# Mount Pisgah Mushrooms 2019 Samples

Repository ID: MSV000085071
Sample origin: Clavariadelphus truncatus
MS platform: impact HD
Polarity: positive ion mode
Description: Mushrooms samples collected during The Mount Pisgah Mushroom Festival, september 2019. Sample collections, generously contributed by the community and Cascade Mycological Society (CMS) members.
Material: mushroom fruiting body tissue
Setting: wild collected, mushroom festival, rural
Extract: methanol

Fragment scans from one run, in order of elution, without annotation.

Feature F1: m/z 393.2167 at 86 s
150.0706 / 34; 164.0858 / 24; 180.0847 / 11; 182.0988 / 10; 194.1013 / 9; 198.0974 / 23; 210.0970 / 11; 212.1104 / 15; 216.1077 / 63; 217.1088 / 10; 230.1236 / 100; 231.1281 / 10; 307.1549 / 29; 308.1575 / 9; 309.1700 / 46; 339.1824 / 17; 355.1781 / 21; 357.1974 / 10

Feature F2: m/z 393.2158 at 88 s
149.9761 / 27; 150.0694 / 54; 161.9659 / 20; 164.0879 / 18; 167.9892 / 14; 179.9770 / 17; 197.9895 / 26; 205.9589 / 22; 212.1109 / 20; 216.0026 / 17; 216.1073 / 40; 223.9699 / 25; 230.1233 / 100; 231.1268 / 18; 241.9834 / 21; 307.1536 / 39; 309.1689 / 64; 355.1755 / 42

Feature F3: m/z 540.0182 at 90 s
131.9639 / 5; 149.9773 / 16; 161.9658 / 30; 167.9892 / 11; 179.9780 / 50; 197.9897 / 49; 205.9589 / 82; 206.9630 / 7; 216.0016 / 32; 223.9707 / 87; 224.9737 / 6; 241.9828 / 100; 242.9863 / 7; 259.9944 / 57; 260.9962 / 4; 372.9911 / 17; 391.0021 / 22; 409.0125 / 15

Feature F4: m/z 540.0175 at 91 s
131.9644 / 6; 149.9769 / 19; 161.9654 / 38; 167.9888 / 9; 179.9780 / 48; 197.9896 / 50; 205.9588 / 76; 206.9615 / 6; 216.0014 / 33; 223.9703 / 86; 224.9739 / 7; 241.9827 / 100; 242.9853 / 8; 259.9943 / 65; 260.9984 / 6; 372.9900 / 19; 391.0015 / 24; 409.0124 / 19

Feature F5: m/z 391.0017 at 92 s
131.9646 / 27; 149.9769 / 57; 161.9654 / 68; 164.0874 / 18; 167.9889 / 48; 179.9778 / 91; 197.9902 / 81; 205.9593 / 49; 212.1143 / 16; 216.0011 / 60; 216.1050 / 22; 223.9699 / 62; 230.1224 / 100; 241.9823 / 58; 259.9944 / 23; 307.1545 / 35; 309.1678 / 25; 355.1799 / 22

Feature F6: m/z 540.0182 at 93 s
131.9640 / 7; 149.9769 / 13; 161.9658 / 35; 167.9892 / 9; 179.9782 / 48; 180.9807 / 5; 197.9898 / 52; 205.9592 / 79; 206.9632 / 5; 216.0019 / 28; 223.9709 / 85; 224.9739 / 9; 241.9823 / 100; 242.9860 / 8; 259.9938 / 59; 372.9885 / 15; 391.0015 / 19; 409.0125 / 18

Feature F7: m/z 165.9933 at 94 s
62.9918 / 13; 78.0049 / 3; 84.9320 / 6; 85.9264 / 4; 91.9979 / 100; 93.0009 / 6; 97.9677 / 5; 103.0275 / 3; 103.9683 / 3; 103.9982 / 3; 107.9947 / 5; 110.0103 / 8; 119.9962 / 28; 120.0576 / 12; 131.9650 / 5; 149.9774 / 14; 149.9961 / 61; 151.0015 / 3

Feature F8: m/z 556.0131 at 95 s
161.9630 / 16; 177.9624 / 35; 179.9780 / 65; 195.9744 / 56; 197.9922 / 31; 205.9592 / 71; 213.9855 / 66; 216.0024 / 44; 221.9551 / 54; 223.9702 / 85; 231.9980 / 28; 239.9681 / 56; 241.9823 / 100; 257.9794 / 56; 259.9948 / 58; 275.9892 / 54; 388.9876 / 15; 406.9964 / 25

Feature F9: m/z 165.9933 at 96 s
62.9923 / 10; 63.9948 / 3; 65.9792 / 2; 66.0031 / 2; 78.0044 / 4; 84.9308 / 10; 85.9235 / 3; 91.9981 / 100; 93.0004 / 9; 103.0281 / 8; 103.9988 / 2; 107.9947 / 4; 110.0108 / 9; 119.9957 / 46; 120.0585 / 7; 120.9997 / 6; 131.9655 / 3; 149.9975 / 24

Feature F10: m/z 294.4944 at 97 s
91.0270 / 9; 119.0245 / 13; 136.0528 / 99; 137.0557 / 11; 147.9620 / 8; 149.9755 / 7; 165.9932 / 100; 177.9620 / 17; 179.9757 / 7; 183.9842 / 9; 188.0529 / 15; 195.9740 / 16; 213.9854 / 14; 221.9560 / 9; 231.9969 / 13; 239.9648 / 11; 257.9788 / 11; 275.9924 / 9

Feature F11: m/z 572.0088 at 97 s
177.9626 / 23; 195.9738 / 71; 197.9911 / 27; 205.9594 / 28; 213.9867 / 91; 216.0003 / 23; 221.9556 / 71; 223.9703 / 27; 231.9979 / 77; 239.9677 / 66; 241.9823 / 64; 257.9795 / 100; 259.9947 / 27; 275.9899 / 86; 388.9811 / 21; 406.9976 / 27; 422.9948 / 20; 425.0065 / 31

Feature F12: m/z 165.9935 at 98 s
62.9945 / 3; 75.9890 / 3; 84.9323 / 17; 91.9983 / 100; 93.0001 / 4; 103.0282 / 5; 107.9956 / 4; 110.0107 / 9; 119.9961 / 31; 120.0552 / 4; 120.9996 / 6; 131.9631 / 3; 149.9737 / 2; 149.9969 / 10; 165.9942 / 3

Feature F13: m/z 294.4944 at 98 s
91.0270 / 8; 119.0256 / 13; 136.0534 / 99; 137.0584 / 13; 147.9617 / 8; 165.9928 / 100; 167.0002 / 7; 167.9876 / 8; 177.9614 / 22; 179.9799 / 7; 183.9855 / 14; 188.0535 / 11; 195.9747 / 18; 201.9978 / 8; 213.9863 / 22; 231.9968 / 19; 239.9669 / 11; 275.9895 / 7

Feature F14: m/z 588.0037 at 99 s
130.9751 / 7; 165.9777 / 7; 177.9595 / 18; 183.9884 / 8; 195.9724 / 51; 213.9858 / 43; 221.9550 / 46; 231.9981 / 75; 239.9686 / 48; 257.9778 / 100; 258.9802 / 10; 275.9894 / 81; 276.9960 / 8; 314.0104 / 16; 332.0156 / 8; 441.0027 / 24; 558.0105 / 15; 586.0454 / 7

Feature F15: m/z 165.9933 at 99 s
84.9317 / 29; 91.9981 / 100; 93.0015 / 8; 103.0284 / 11; 107.9956 / 5; 110.0095 / 8; 119.9957 / 50; 120.0562 / 11; 120.9977 / 7; 149.9952 / 17

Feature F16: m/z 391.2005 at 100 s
116.0468 / 8; 150.0743 / 6; 164.0834 / 7; 170.0621 / 5; 182.9755 / 6; 195.9753 / 8; 212.1090 / 11; 216.1064 / 15; 229.1404 / 6; 230.1237 / 100; 231.1262 / 7; 242.0903 / 8; 248.1295 / 7; 307.1566 / 26; 309.1703 / 7; 337.1680 / 7; 355.1766 / 24; 357.1956 / 7

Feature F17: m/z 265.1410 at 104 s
91.0273 / 2; 93.0423 / 3; 103.0276 / 11; 104.0257 / 3; 120.0565 / 100; 121.0603 / 10; 136.0410 / 3; 165.9731 / 3; 183.9856 / 2

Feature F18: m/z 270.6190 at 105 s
97.0490 / 15; 112.0875 / 20; 114.0781 / 38; 129.1144 / 15; 136.0374 / 12; 146.0385 / 19; 147.0386 / 11; 150.0327 / 11; 154.1153 / 16; 155.0960 / 100; 156.1001 / 11; 162.0709 / 14; 182.0922 / 13; 218.0520 / 14; 226.0597 / 10; 227.0637 / 29; 235.0701 / 19; 263.0681 / 30

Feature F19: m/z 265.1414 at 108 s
103.0280 / 20; 120.0565 / 100; 121.0585 / 8; 123.0580 / 5; 130.9807 / 4; 131.0529 / 14; 133.0422 / 6; 135.0594 / 5; 147.0477 / 10; 150.0681 / 6; 160.0547 / 7; 162.0708 / 48; 163.0744 / 5; 165.0703 / 5; 222.0989 / 13

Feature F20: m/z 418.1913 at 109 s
112.0862 / 4; 137.0002 / 54; 138.0041 / 6; 146.1442 / 2; 194.0624 / 100; 195.0671 / 13; 208.0790 / 13; 265.1394 / 7; 282.1685 / 16; 283.1709 / 4; 418.1898 / 25

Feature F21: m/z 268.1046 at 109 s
121.0400 / 7; 121.0595 / 6; 123.0543 / 3; 130.0412 / 3; 131.0497 / 15; 133.0410 / 9; 134.0516 / 4; 135.0581 / 20; 136.0597 / 5; 145.0404 / 4; 147.0463 / 12; 149.0628 / 8; 150.0699 / 3; 160.0553 / 18; 162.0709 / 100; 163.0752 / 3; 165.0720 / 3; 222.0971 / 35

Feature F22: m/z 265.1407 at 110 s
107.0587 / 4; 110.0476 / 5; 120.0585 / 19; 121.0422 / 7; 130.0444 / 5; 131.0496 / 23; 133.0403 / 10; 134.0488 / 12; 135.0576 / 12; 137.0838 / 5; 147.0465 / 14; 149.0414 / 4; 149.0588 / 10; 150.0689 / 14; 160.0562 / 12; 162.0704 / 100; 163.0742 / 4; 222.0965 / 29

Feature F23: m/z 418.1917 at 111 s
137.0003 / 57; 138.0032 / 5; 194.0632 / 100; 195.0664 / 12; 208.0793 / 9; 265.1417 / 6; 266.1449 / 3; 282.1682 / 15; 283.1735 / 3; 418.1904 / 23

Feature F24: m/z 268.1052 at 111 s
121.0399 / 11; 130.0419 / 5; 131.0500 / 20; 133.0414 / 10; 134.0498 / 5; 135.0559 / 18; 136.0389 / 4; 147.0455 / 11; 149.0641 / 11; 150.0688 / 11; 155.0993 / 4; 160.0557 / 21; 161.0379 / 4; 162.0708 / 100; 163.0733 / 12; 165.0687 / 5; 208.0811 / 4; 222.0965 / 32

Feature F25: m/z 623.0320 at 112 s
125.9673 / 5; 269.9242 / 5; 289.9309 / 7; 290.9155 / 5; 331.9445 / 8; 351.9522 / 7; 353.9472 / 6; 393.9644 / 22; 413.9705 / 14; 415.9650 / 11; 455.9835 / 16; 457.9791 / 6; 475.9902 / 17; 477.9864 / 37; 540.0041 / 95; 541.0077 / 12; 558.0154 / 29; 623.0314 / 100

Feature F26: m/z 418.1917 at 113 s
137.0005 / 43; 138.0043 / 4; 194.0634 / 100; 195.0675 / 10; 208.0797 / 9; 265.1421 / 9; 282.1688 / 15; 283.1727 / 4; 418.1913 / 27

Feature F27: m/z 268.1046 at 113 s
105.0431 / 4; 130.0401 / 6; 131.0501 / 23; 132.0572 / 4; 133.0426 / 7; 135.0579 / 29; 136.9678 / 6; 137.0353 / 5; 145.0410 / 5; 147.0467 / 21; 149.0635 / 14; 150.0701 / 17; 160.0554 / 21; 162.0712 / 100; 163.0743 / 11; 165.0688 / 12; 222.0963 / 33; 223.1037 / 5

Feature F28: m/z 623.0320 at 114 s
269.9244 / 5; 287.9366 / 5; 289.9321 / 4; 291.9282 / 4; 331.9453 / 10; 351.9528 / 8; 353.9478 / 6; 393.9648 / 18; 413.9699 / 13; 415.9657 / 10; 455.9828 / 15; 457.9795 / 5; 475.9895 / 18; 477.9863 / 31; 540.0047 / 92; 541.0042 / 8; 558.0153 / 30; 623.0310 / 100

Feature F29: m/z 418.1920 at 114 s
137.0007 / 54; 138.0036 / 3; 194.0631 / 100; 195.0659 / 9; 208.0792 / 10; 265.1404 / 7; 266.1470 / 2; 282.1690 / 17; 283.1723 / 3; 418.1922 / 26

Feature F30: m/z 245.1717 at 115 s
69.0393 / 6; 84.9992 / 73; 86.0679 / 100; 93.0435 / 6; 98.9501 / 7; 120.0563 / 6; 123.0564 / 5; 129.0526 / 6; 130.0596 / 5; 132.0773 / 11; 144.0785 / 12

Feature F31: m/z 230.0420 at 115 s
108.0301 / 23; 117.0321 / 8; 118.0388 / 5; 121.0405 / 9; 127.9777 / 5; 133.0291 / 22; 134.0369 / 30; 143.0027 / 27; 145.0004 / 7; 148.0538 / 36; 149.0614 / 100; 155.0061 / 5; 167.0056 / 13; 171.0010 / 31; 173.0014 / 5; 184.0338 / 35; 186.0302 / 11; 213.0118 / 5

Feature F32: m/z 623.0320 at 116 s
289.9320 / 7; 331.9445 / 12; 351.9528 / 6; 353.9469 / 5; 373.9576 / 4; 393.9633 / 21; 395.9599 / 5; 413.9701 / 14; 415.9660 / 9; 455.9834 / 18; 457.9767 / 5; 475.9907 / 19; 477.9866 / 34; 540.0036 / 87; 541.0076 / 11; 558.0158 / 30; 559.0157 / 4; 623.0316 / 100

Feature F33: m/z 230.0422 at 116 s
108.0310 / 21; 117.0324 / 15; 121.0406 / 8; 127.9794 / 10; 132.0325 / 7; 133.0292 / 40; 134.0374 / 54; 143.0031 / 46; 144.9997 / 10; 148.0534 / 30; 149.0616 / 100; 167.0057 / 26; 169.0067 / 7; 171.0013 / 46; 172.9986 / 8; 184.0328 / 49; 185.0346 / 7; 186.0294 / 12

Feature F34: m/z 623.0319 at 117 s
269.9229 / 4; 289.9315 / 7; 331.9435 / 11; 351.9511 / 7; 353.9478 / 4; 373.9573 / 4; 393.9634 / 18; 395.9593 / 4; 413.9704 / 13; 415.9665 / 11; 455.9834 / 17; 457.9772 / 6; 475.9905 / 16; 477.9856 / 31; 540.0041 / 81; 541.0078 / 9; 558.0159 / 27; 623.0320 / 100

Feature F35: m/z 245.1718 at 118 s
69.0385 / 8; 84.9995 / 46; 86.0678 / 100; 87.0690 / 5; 120.0587 / 6; 128.9567 / 4; 129.0812 / 4; 132.0778 / 5; 144.0793 / 8; 187.0775 / 10; 228.0582 / 4

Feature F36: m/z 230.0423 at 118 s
108.0331 / 16; 117.0320 / 21; 127.9789 / 7; 133.0286 / 36; 134.0359 / 50; 135.0378 / 18; 143.0023 / 31; 144.9997 / 14; 148.0546 / 41; 149.0620 / 100; 155.0091 / 5; 158.0752 / 9; 167.0074 / 11; 169.0167 / 6; 171.0013 / 44; 172.9969 / 14; 184.0342 / 58; 186.0310 / 7

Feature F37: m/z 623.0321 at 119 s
269.9240 / 4; 287.9337 / 4; 289.9323 / 6; 331.9443 / 11; 351.9517 / 8; 353.9475 / 4; 393.9642 / 18; 413.9717 / 13; 415.9653 / 13; 455.9832 / 17; 457.9822 / 5; 475.9896 / 18; 477.9860 / 36; 478.9844 / 4; 540.0041 / 84; 541.0070 / 10; 558.0172 / 27; 623.0312 / 100

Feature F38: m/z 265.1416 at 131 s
72.0505 / 40; 84.0193 / 2; 84.0527 / 4; 91.0250 / 4; 103.0268 / 10; 107.0238 / 3; 110.0523 / 2; 112.0630 / 2; 116.0465 / 4; 120.0563 / 100; 121.0609 / 12; 131.0246 / 2; 146.0387 / 3; 146.0724 / 2; 149.0396 / 4; 166.0658 / 18

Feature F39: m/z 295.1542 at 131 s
91.0266 / 17; 119.0248 / 23; 121.0406 / 2; 136.0527 / 100; 137.0555 / 8

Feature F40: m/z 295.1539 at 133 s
86.0679 / 2; 91.0263 / 14; 118.0403 / 2; 119.0241 / 18; 136.0525 / 100; 137.0569 / 6

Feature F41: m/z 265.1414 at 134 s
72.0501 / 26; 91.0265 / 3; 98.9519 / 3; 103.0270 / 10; 110.0429 / 3; 116.0448 / 13; 120.0563 / 100; 121.0584 / 9; 122.0477 / 2; 131.0257 / 3; 136.0402 / 3; 152.0497 / 2; 164.9978 / 2; 166.0646 / 9; 169.0292 / 2

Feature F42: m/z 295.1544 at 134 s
70.0344 / 7; 91.0265 / 12; 92.0321 / 6; 95.0583 / 6; 116.0475 / 6; 119.0247 / 21; 121.0365 / 5; 129.0808 / 5; 135.8898 / 6; 136.0525 / 100; 137.0612 / 7; 138.0577 / 6; 158.9042 / 5

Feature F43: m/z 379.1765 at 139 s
70.0345 / 76; 71.0388 / 7; 84.0518 / 5; 86.0674 / 8; 112.0611 / 100; 113.0666 / 4; 121.0397 / 4; 129.0785 / 4; 136.0379 / 40; 137.0405 / 3; 152.0868 / 4; 161.0735 / 4; 164.0913 / 3; 173.1118 / 3; 188.0765 / 13; 200.1113 / 4; 268.0895 / 6; 379.1720 / 5

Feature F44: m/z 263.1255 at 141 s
70.0344 / 4; 93.0425 / 2; 103.0278 / 11; 104.0306 / 4; 116.0459 / 31; 117.0480 / 2; 120.0565 / 100; 121.0593 / 6; 130.0414 / 3; 157.0562 / 2

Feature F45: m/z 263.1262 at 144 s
70.0344 / 5; 103.0279 / 13; 116.0455 / 28; 117.0494 / 2; 120.0562 / 100; 121.0581 / 9

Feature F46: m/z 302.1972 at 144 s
70.0347 / 5; 72.0508 / 49; 86.0682 / 11; 88.0135 / 7; 100.0118 / 4; 100.0485 / 6; 110.0453 / 4; 116.0472 / 10; 128.0106 / 5; 132.0810 / 8; 136.9980 / 6; 143.0955 / 100; 144.0783 / 5; 167.0494 / 4; 169.0529 / 6; 195.0699 / 6; 196.0760 / 4; 219.0569 / 5

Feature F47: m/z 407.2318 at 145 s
86.0670 / 12; 110.0450 / 16; 116.0464 / 14; 159.0661 / 9; 164.0864 / 64; 168.0789 / 11; 170.0417 / 11; 196.1147 / 19; 199.1635 / 9; 212.1126 / 21; 230.1243 / 61; 240.1095 / 14; 277.1731 / 15; 278.1847 / 12; 323.1857 / 100; 324.1897 / 27; 353.1950 / 14; 371.2054 / 23

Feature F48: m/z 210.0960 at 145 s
91.0263 / 14; 103.0267 / 7; 106.0391 / 5; 107.0215 / 5; 108.0319 / 6; 118.0220 / 6; 118.0402 / 45; 119.0476 / 15; 120.0526 / 5; 121.0402 / 26; 123.0566 / 15; 133.0408 / 27; 134.0368 / 5; 135.0442 / 17; 150.0701 / 100; 151.0521 / 5; 151.0738 / 11

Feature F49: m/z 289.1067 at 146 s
70.0340 / 9; 72.0490 / 10; 86.0672 / 23; 110.0455 / 13; 129.0791 / 10; 143.0958 / 9; 156.0620 / 9; 168.0596 / 12; 169.0663 / 8; 170.0768 / 100; 171.0802 / 11; 175.0944 / 9; 180.0605 / 22; 182.0801 / 21; 188.0478 / 9; 210.0751 / 15; 216.0867 / 20; 224.1508 / 8

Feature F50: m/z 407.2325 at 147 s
86.0680 / 17; 120.0561 / 7; 128.0839 / 9; 164.0864 / 41; 168.0817 / 10; 194.0991 / 13; 196.1150 / 23; 210.0952 / 9; 212.1111 / 31; 230.1231 / 100; 231.1259 / 15; 245.1716 / 9; 258.1197 / 8; 323.1865 / 61; 324.1895 / 15; 325.2004 / 7; 353.1981 / 19; 371.2086 / 24

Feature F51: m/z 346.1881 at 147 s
72.0496 / 11; 86.0678 / 25; 88.0124 / 8; 110.0453 / 9; 116.0078 / 9; 116.0436 / 7; 127.0627 / 23; 129.0792 / 12; 142.0634 / 33; 156.0559 / 7; 169.0757 / 19; 183.0944 / 9; 187.0892 / 100; 188.0939 / 17; 201.1059 / 6; 212.0718 / 8; 213.0754 / 5; 232.1152 / 6

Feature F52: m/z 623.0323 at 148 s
269.9251 / 4; 289.9301 / 5; 331.9445 / 10; 333.9401 / 4; 351.9503 / 5; 353.9475 / 4; 393.9624 / 17; 413.9713 / 13; 415.9674 / 12; 455.9813 / 14; 457.9813 / 5; 475.9895 / 15; 477.9854 / 32; 540.0044 / 83; 541.0060 / 8; 558.0154 / 25; 559.0176 / 4; 623.0310 / 100

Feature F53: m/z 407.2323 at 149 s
86.0687 / 17; 120.0559 / 8; 126.0318 / 10; 129.0778 / 10; 164.0865 / 71; 194.0987 / 16; 196.1149 / 13; 210.0943 / 19; 212.1116 / 41; 230.1232 / 85; 231.1244 / 8; 258.1245 / 12; 276.1323 / 8; 323.1872 / 100; 324.1896 / 19; 353.1967 / 17; 371.2073 / 20; 389.2201 / 8

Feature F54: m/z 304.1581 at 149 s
72.0507 / 11; 86.0682 / 4; 118.0272 / 5; 119.0478 / 2; 127.0635 / 3; 130.0410 / 7; 132.0577 / 9; 133.0607 / 3; 144.0583 / 14; 145.0611 / 3; 146.0378 / 36; 146.0943 / 3; 147.0428 / 3; 159.0710 / 33; 170.0395 / 9; 188.0530 / 100; 189.0551 / 10; 205.0804 / 15

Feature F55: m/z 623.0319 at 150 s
289.9332 / 4; 290.9144 / 5; 331.9422 / 7; 333.9388 / 4; 351.9514 / 8; 353.9475 / 5; 393.9643 / 18; 413.9712 / 10; 415.9668 / 14; 455.9827 / 17; 457.9790 / 6; 475.9895 / 19; 477.9845 / 33; 540.0040 / 87; 541.0050 / 9; 558.0150 / 27; 559.0206 / 4; 623.0316 / 100

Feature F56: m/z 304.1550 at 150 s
70.0342 / 13; 72.0506 / 25; 86.0687 / 11; 110.0453 / 8; 129.0784 / 6; 130.0427 / 13; 132.0573 / 29; 143.0952 / 10; 144.0576 / 24; 146.0381 / 54; 159.0704 / 88; 170.0396 / 18; 188.0518 / 100; 190.0576 / 8; 203.1229 / 7; 205.0803 / 18; 287.1303 / 8; 304.1546 / 7

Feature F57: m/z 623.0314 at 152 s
289.9328 / 5; 331.9447 / 8; 351.9526 / 6; 393.9644 / 16; 413.9710 / 9; 415.9672 / 12; 455.9829 / 16; 457.9775 / 4; 475.9896 / 15; 477.9845 / 30; 540.0035 / 85; 541.0060 / 8; 558.0142 / 24; 623.0322 / 100

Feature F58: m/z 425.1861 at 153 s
70.0347 / 14; 110.0459 / 12; 116.0461 / 29; 120.0566 / 28; 129.0781 / 15; 171.0610 / 10; 198.0727 / 27; 228.0873 / 16; 246.0992 / 14; 247.1053 / 15; 263.1259 / 17; 264.1090 / 100; 265.1110 / 15; 341.1402 / 61; 342.1449 / 13; 389.1622 / 49; 390.1680 / 13; 407.1780 / 19

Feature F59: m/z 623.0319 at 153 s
269.9244 / 5; 289.9323 / 5; 290.9171 / 4; 329.9476 / 5; 331.9452 / 12; 351.9505 / 7; 393.9642 / 20; 395.9649 / 4; 413.9713 / 14; 415.9683 / 13; 455.9841 / 17; 457.9815 / 5; 475.9900 / 22; 477.9854 / 32; 540.0046 / 91; 541.0051 / 11; 558.0164 / 26; 623.0320 / 100

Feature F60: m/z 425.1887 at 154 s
70.0355 / 13; 110.0449 / 14; 116.0461 / 22; 120.0576 / 28; 129.0780 / 12; 198.0734 / 21; 213.1086 / 14; 242.0863 / 12; 244.0826 / 14; 246.0979 / 16; 264.1108 / 100; 341.1401 / 56; 342.1447 / 16; 371.1493 / 15; 389.1599 / 40; 390.1714 / 12; 407.1797 / 24; 425.1943 / 72

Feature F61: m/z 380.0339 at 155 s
84.0522 / 40; 97.9531 / 2; 106.9189 / 13; 108.9163 / 5; 172.0667 / 5; 216.0620 / 3; 233.9203 / 100; 234.9238 / 8; 235.9176 / 57; 236.9204 / 3; 237.9154 / 2; 243.0729 / 24; 244.0756 / 10; 316.9982 / 23; 318.9955 / 12; 377.1384 / 6; 378.1404 / 4; 380.0339 / 4

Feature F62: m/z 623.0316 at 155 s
289.9315 / 6; 331.9440 / 10; 351.9511 / 8; 353.9463 / 4; 393.9631 / 17; 413.9686 / 10; 415.9666 / 10; 455.9832 / 12; 457.9792 / 4; 475.9896 / 17; 477.9851 / 27; 540.0037 / 78; 541.0078 / 9; 558.0157 / 28; 623.0319 / 100

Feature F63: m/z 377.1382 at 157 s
84.0517 / 3; 172.0677 / 19; 173.0706 / 2; 198.0488 / 7; 200.0637 / 7; 216.0607 / 10; 233.9202 / 10; 243.0729 / 100; 244.0761 / 14; 359.1254 / 4; 377.1376 / 29

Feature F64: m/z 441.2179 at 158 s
70.0349 / 12; 86.0682 / 26; 96.0176 / 12; 110.0440 / 12; 120.0560 / 11; 129.0796 / 11; 164.0869 / 47; 194.0998 / 10; 196.1161 / 26; 212.1100 / 22; 213.1113 / 15; 230.1237 / 100; 231.1265 / 12; 244.0819 / 20; 357.1740 / 75; 358.1766 / 28; 387.1818 / 22; 405.1970 / 21

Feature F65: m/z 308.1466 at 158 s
113.0454 / 11; 137.0005 / 41; 138.0047 / 3; 155.0966 / 100; 156.1003 / 7; 172.1244 / 45; 173.1274 / 3; 306.1592 / 5

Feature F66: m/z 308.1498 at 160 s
70.0339 / 3; 84.0525 / 3; 86.0690 / 2; 110.0437 / 2; 113.0458 / 16; 120.0555 / 6; 137.0009 / 45; 138.0038 / 2; 144.0410 / 2; 155.0967 / 100; 156.0993 / 10; 172.1248 / 39; 216.0830 / 2; 306.1619 / 2

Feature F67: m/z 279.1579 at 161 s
69.0405 / 3; 84.0158 / 13; 84.9304 / 2; 86.0680 / 15; 95.0566 / 4; 103.0283 / 4; 110.0430 / 3; 120.0561 / 100; 121.0606 / 6; 146.0392 / 2; 149.0356 / 2; 166.0664 / 7; 186.0733 / 5

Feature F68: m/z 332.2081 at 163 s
70.0326 / 8; 86.0680 / 34; 87.0257 / 5; 87.0738 / 6; 91.0257 / 6; 110.0455 / 9; 116.0449 / 6; 120.0565 / 14; 128.0485 / 5; 128.0841 / 15; 129.0778 / 17; 130.0401 / 7; 136.0518 / 11; 152.0484 / 5; 173.1083 / 100; 188.0477 / 5; 191.0850 / 6; 330.1888 / 6

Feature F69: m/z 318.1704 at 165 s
69.0379 / 6; 86.0678 / 29; 87.0714 / 4; 118.0413 / 5; 130.0409 / 6; 132.0586 / 6; 144.0582 / 23; 146.0379 / 31; 156.0579 / 5; 157.1131 / 4; 159.0699 / 8; 170.0397 / 4; 171.0663 / 3; 188.0520 / 100; 189.0555 / 14; 200.1102 / 6; 205.0788 / 14; 231.0385 / 3

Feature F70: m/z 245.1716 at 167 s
72.0508 / 100; 81.0402 / 6; 86.0683 / 84; 91.0261 / 8; 120.0626 / 6; 130.0466 / 5; 133.0765 / 6; 146.0962 / 72; 150.0709 / 5; 161.0437 / 7; 186.1273 / 6; 217.0804 / 5

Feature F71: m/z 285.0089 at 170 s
65.0099 / 4; 70.0346 / 6; 72.0492 / 3; 92.0217 / 77; 93.0273 / 3; 108.0184 / 100; 109.0214 / 4; 110.0343 / 3; 121.0385 / 3; 123.0561 / 3; 129.9931 / 14; 135.0934 / 4; 151.0826 / 4; 155.9905 / 62; 156.9939 / 6; 157.0137 / 3; 157.9848 / 3; 266.1706 / 9

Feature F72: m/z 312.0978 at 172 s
91.0264 / 4; 93.0425 / 3; 103.0281 / 11; 110.0450 / 3; 120.0561 / 100; 121.0594 / 8; 136.0523 / 2; 149.0409 / 2; 150.0697 / 29; 151.0724 / 4; 161.0394 / 3; 166.0670 / 4; 170.0812 / 2; 188.0585 / 3; 188.0889 / 3; 212.0560 / 7; 230.0654 / 4

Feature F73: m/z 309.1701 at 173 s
70.0337 / 10; 86.0679 / 22; 118.0397 / 15; 120.0567 / 29; 136.0521 / 21; 140.0466 / 6; 150.0695 / 100; 151.0732 / 8; 155.0975 / 9; 159.0581 / 7; 162.0696 / 15; 170.1346 / 7; 185.0795 / 12; 188.0881 / 13; 202.0517 / 6; 211.9684 / 6; 236.1136 / 7; 245.0711 / 7

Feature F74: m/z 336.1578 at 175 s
86.0687 / 11; 105.0440 / 5; 116.0427 / 5; 120.0571 / 21; 130.0428 / 11; 132.0583 / 15; 133.0612 / 4; 136.0387 / 100; 140.0486 / 4; 143.0960 / 7; 148.0403 / 52; 152.0402 / 4; 178.0670 / 11; 192.0838 / 14; 204.1071 / 48; 219.0777 / 4; 334.1212 / 4; 336.1557 / 6
